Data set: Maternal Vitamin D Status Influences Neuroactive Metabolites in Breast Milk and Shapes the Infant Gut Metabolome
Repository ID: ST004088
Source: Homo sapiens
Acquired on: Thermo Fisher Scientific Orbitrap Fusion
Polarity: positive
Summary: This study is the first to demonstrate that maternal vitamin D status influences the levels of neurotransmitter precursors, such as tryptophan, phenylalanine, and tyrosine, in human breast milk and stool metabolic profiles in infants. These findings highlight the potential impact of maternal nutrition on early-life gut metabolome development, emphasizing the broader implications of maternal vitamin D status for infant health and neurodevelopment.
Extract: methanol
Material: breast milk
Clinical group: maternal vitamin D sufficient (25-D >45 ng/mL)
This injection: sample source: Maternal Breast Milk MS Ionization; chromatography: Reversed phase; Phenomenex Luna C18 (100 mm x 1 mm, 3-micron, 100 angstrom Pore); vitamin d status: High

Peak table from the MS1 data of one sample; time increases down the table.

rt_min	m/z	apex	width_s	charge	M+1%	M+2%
2.96	403.3419	6.0e4	300	-	-	-
2.96	118.9426	4.7e4	43	-	-	-
2.96	245.0768	1.4e4	6	-	-	-
2.97	169.0521	1.4e4	15	-	-	-
2.97	216.0866	1.3e4	351	-	-	-
2.98	166.0724	7.2e4	6	-	-	-
2.98	615.1532	5.0e4	9	-	-	-
2.98	345.5730	2.8e4	10	-	-	-
2.99	500.1785	2.4e4	7	2	41	-
2.99	444.0510	2.2e4	42	-	-	-
3.00	515.6299	4.7e4	10	2	40	-
3.00	616.2071	2.1e4	8	-	-	-
3.00	135.9454	2.0e4	41	-	-	-
3.00	465.1709	1.4e4	3	-	-	-
3.00	373.0982	1.4e4	267	-	-	-
3.01	292.1026	1.1e5	10	1	14	-
3.01	344.5727	8.2e4	10	2	26	-
3.01	527.1376	2.3e4	10	2	45	-
3.01	336.5866	1.8e4	10	-	-	-
3.01	616.1566	1.3e4	8	-	-	-
3.01	146.9375	1.3e4	47	-	-	-
3.01	434.3006	1.3e4	13	-	-	-
3.02	371.2989	6.3e4	3	-	-	-
3.02	163.9403	4.2e4	40	-	-	-
3.02	371.3358	4.1e4	5	-	-	-
3.03	371.2668	1.4e4	11	-	-	-
3.04	371.2911	2.0e4	9	-	-	-
3.06	511.1512	4.5e4	10	1	21	-
3.06	372.3037	1.6e4	4	-	-	-
3.06	348.0702	1.2e4	10	-	-	-
3.07	191.0389	2.8e4	46	-	-	-
3.09	512.1967	5.4e4	16	-	-	-
3.09	185.0305	2.3e4	10	-	-	-
3.11	513.2001	1.4e4	13	-	-	-
3.13	221.5362	1.8e4	29	-	-	-
3.13	200.0253	2.1e4	29	-	-	-
3.16	169.0519	1.2e4	19	-	-	-
3.17	371.3454	1.5e4	27	-	-	-
3.19	362.0972	4.5e4	48	-	-	-
3.21	211.5521	2.2e4	36	-	-	-
